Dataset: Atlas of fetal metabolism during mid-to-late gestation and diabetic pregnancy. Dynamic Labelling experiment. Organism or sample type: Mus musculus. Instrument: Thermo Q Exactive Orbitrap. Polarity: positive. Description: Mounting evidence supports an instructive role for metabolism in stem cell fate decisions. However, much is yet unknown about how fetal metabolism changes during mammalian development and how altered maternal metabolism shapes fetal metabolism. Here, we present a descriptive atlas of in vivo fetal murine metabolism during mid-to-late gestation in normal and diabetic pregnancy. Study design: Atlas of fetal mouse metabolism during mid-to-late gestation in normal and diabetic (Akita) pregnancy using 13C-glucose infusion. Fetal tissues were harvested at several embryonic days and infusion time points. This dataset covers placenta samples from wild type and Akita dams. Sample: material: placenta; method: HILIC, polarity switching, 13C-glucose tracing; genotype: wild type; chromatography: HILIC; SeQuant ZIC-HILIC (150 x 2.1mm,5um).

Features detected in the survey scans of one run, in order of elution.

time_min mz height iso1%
0.29 114.0913 1.5e5 -
0.46 79.0217 1.4e5 -
0.51 95.0858 8.8e4 -
0.57 114.0913 1.5e5 -
0.73 171.1124 2.3e5 -
0.73 95.0858 8.5e4 -
1.12 171.1124 2.4e5 -
1.12 95.0858 8.7e4 -
1.57 504.3224 1.8e6 32
1.57 234.0765 7.1e5 7
1.57 487.2959 5.4e5 -
1.67 219.1739 1.4e5 -
1.72 228.1955 1.5e5 -
1.72 95.0856 1.0e5 -
1.77 282.2783 7.8e8 20
1.77 563.5495 1.4e8 40
1.77 280.2631 1.4e8 20
1.77 561.5340 3.1e7 41
1.77 284.2938 2.8e7 22
1.77 265.2520 2.2e7 19
1.77 263.2364 2.1e7 19
1.77 247.2415 7.3e6 18
1.77 245.2259 5.5e6 20
1.77 304.2601 4.4e6 20
1.77 298.2732 3.8e6 15
1.77 310.3094 3.5e6 22
1.77 302.2444 2.9e6 22
1.77 198.1849 2.6e6 11
1.77 782.5668 2.5e6 49
1.77 559.5187 2.2e6 37
1.77 184.1692 2.1e6 13
1.77 212.2004 2.0e6 16
1.77 758.5673 1.9e6 49
1.77 226.2161 1.7e6 11
1.77 170.1536 1.7e6 15
1.77 70.5689 1.5e6 -
1.77 142.1224 1.5e6 -
1.77 156.1380 1.5e6 -
1.77 118.0651 1.4e6 -
1.77 591.5805 1.4e6 38
1.77 240.2318 1.3e6 18
1.77 810.5980 1.2e6 50
1.77 135.1166 1.1e6 -
1.77 149.1322 1.1e6 -
1.77 806.5667 9.9e5 50
1.77 163.1478 8.7e5 -
1.77 121.1011 8.6e5 -
1.77 312.3245 8.4e5 28
1.77 114.0914 8.3e5 -
1.77 105.0700 8.2e5 -
1.77 318.2398 8.1e5 -
1.77 71.0853 7.2e5 -
1.77 734.5674 7.2e5 40
1.77 128.1069 7.1e5 -
1.77 338.3406 6.7e5 25
1.77 165.1635 6.6e5 -
1.77 210.1849 6.4e5 -
1.77 170.1172 6.2e5 -
1.77 196.1692 6.2e5 -
1.77 224.2004 5.4e5 -
1.77 107.0857 5.2e5 -
1.77 179.1791 5.2e5 -
1.77 732.5513 5.2e5 34
1.77 123.1167 5.1e5 -
1.77 808.5819 5.1e5 70
1.77 151.1479 5.1e5 -
1.77 182.1536 5.0e5 -
1.77 167.1427 5.0e5 -
1.77 593.5969 5.0e5 -
1.77 191.1791 5.0e5 -
1.77 111.0805 4.7e5 -
1.77 153.0906 4.6e5 -
1.77 72.0441 4.6e5 -
1.77 177.1634 4.6e5 -
1.77 125.0960 4.5e5 -
1.77 619.6119 4.4e5 -
1.77 780.5505 4.1e5 56
1.77 135.0802 3.9e5 -
1.77 95.0858 3.8e5 -
1.77 147.1164 3.7e5 -
1.77 153.1271 3.6e5 -
1.77 139.1114 3.6e5 -
1.77 137.1322 3.4e5 -
1.77 175.1478 3.3e5 -
1.77 70.8197 3.2e5 -
1.77 352.2449 2.9e5 -
1.77 161.1321 2.9e5 -
1.77 279.2314 2.9e5 -
1.77 140.8854 2.8e5 -
1.77 70.0651 2.8e5 -
1.77 195.1740 2.8e5 -
1.77 119.0855 2.6e5 -
1.77 165.1271 2.6e5 -
1.77 834.5968 2.5e5 64
1.77 756.5514 2.5e5 -
1.77 188.1277 2.3e5 -
1.77 111.1169 2.3e5 -
1.77 238.2164 2.2e5 -
1.77 194.1147 2.2e5 -
1.77 168.1379 2.1e5 -
1.77 189.1635 2.1e5 -
1.77 81.0703 2.1e5 -
1.77 85.1005 2.1e5 -
1.77 205.1949 2.1e5 -
1.77 72.0431 2.0e5 -
1.77 270.2788 2.0e5 -
1.77 179.1427 2.0e5 -
1.77 193.1584 1.9e5 -
1.77 830.5668 1.9e5 69
1.77 209.1895 1.8e5 -
1.77 97.1002 1.8e5 -
1.77 133.1009 1.8e5 -
1.77 100.0760 1.6e5 -
1.77 151.1114 1.6e5 -
1.77 210.1485 1.5e5 -
1.77 86.0593 1.5e5 -
1.77 832.5795 1.5e5 -
1.77 137.0958 1.4e5 -
1.77 152.1066 1.4e5 -
1.77 207.1742 1.3e5 -
1.77 299.2573 1.2e5 -
1.77 97.0651 1.1e5 -
1.82 256.2629 4.9e7 16
1.82 537.5341 1.6e7 36
1.82 228.2317 4.9e6 15
1.82 387.1791 3.9e6 23
1.82 278.2475 3.5e6 20
1.82 296.2574 2.2e6 22
1.82 535.5185 1.8e6 39
1.82 320.2548 1.5e6 -
1.82 703.5729 1.4e6 47
1.82 294.2416 1.1e6 -
1.82 760.5824 9.1e5 58
1.82 297.2895 8.7e5 -
1.82 404.2056 8.6e5 -
1.82 786.5987 7.8e5 75
1.82 261.2210 6.5e5 -
1.82 282.3040 5.8e5 -
1.82 283.1170 5.8e5 -
1.82 701.5563 5.7e5 -
1.82 83.0849 5.7e5 -
1.82 243.1828 4.8e5 -
1.82 181.1583 3.9e5 -
1.82 254.2474 3.9e5 -
1.82 336.2499 3.3e5 -
1.82 482.3224 3.3e5 -
1.82 288.2862 2.6e5 -
1.82 325.3204 2.4e5 -
1.82 312.2521 2.2e5 -
1.82 121.0648 2.1e5 -
1.82 154.1224 2.1e5 -
1.82 119.0491 1.7e5 -
1.82 81.0691 1.6e5 -
1.82 299.3044 1.4e5 -
1.82 804.5490 1.4e5 -
1.82 112.1095 1.1e5 -
1.82 112.1149 1.1e5 -
1.82 226.1795 1.0e5 -
1.82 193.1222 9.8e4 -
1.86 200.2005 3.1e6 -
1.86 276.2316 3.1e5 -
1.86 401.1581 3.0e5 -
1.86 292.2261 2.9e5 -
1.86 338.2652 2.1e5 -
1.86 310.2367 1.5e5 -
1.86 123.0804 1.3e5 -
1.86 313.1425 1.1e5 -
1.92 524.3699 6.4e6 29
1.92 400.3412 2.2e6 -
1.92 520.3390 1.1e6 -
1.92 544.3382 1.0e6 -
1.92 546.3519 9.3e5 28
1.92 522.3547 8.4e5 -
1.92 426.3568 7.5e5 -
1.92 104.1072 4.9e5 -
1.92 212.1641 3.4e5 -
1.92 107.0704 2.0e5 -
1.92 195.1377 1.4e5 -
1.92 89.0601 1.0e5 -
1.92 205.0856 7.3e4 -
1.97 496.3386 9.7e6 26
1.97 172.1329 2.7e6 10
1.97 518.3205 1.4e6 -
1.97 155.1063 1.3e6 9
1.97 370.2942 8.8e5 -
1.97 173.1169 4.8e5 -
1.97 347.2206 1.5e5 -
1.97 110.1047 1.3e5 -
1.97 120.0808 1.2e5 -
1.97 180.1017 1.1e5 -
2.02 241.1905 9.6e5 -
2.02 135.1014 1.7e5 -
2.02 158.1173 1.5e5 -
2.02 239.1385 1.3e5 -
2.02 166.0860 1.0e5 -
2.02 141.0907 9.3e4 -
2.07 184.1329 5.1e6 -
2.07 170.1173 2.1e6 -
2.07 156.1381 9.8e5 -
2.07 192.1591 7.2e5 -
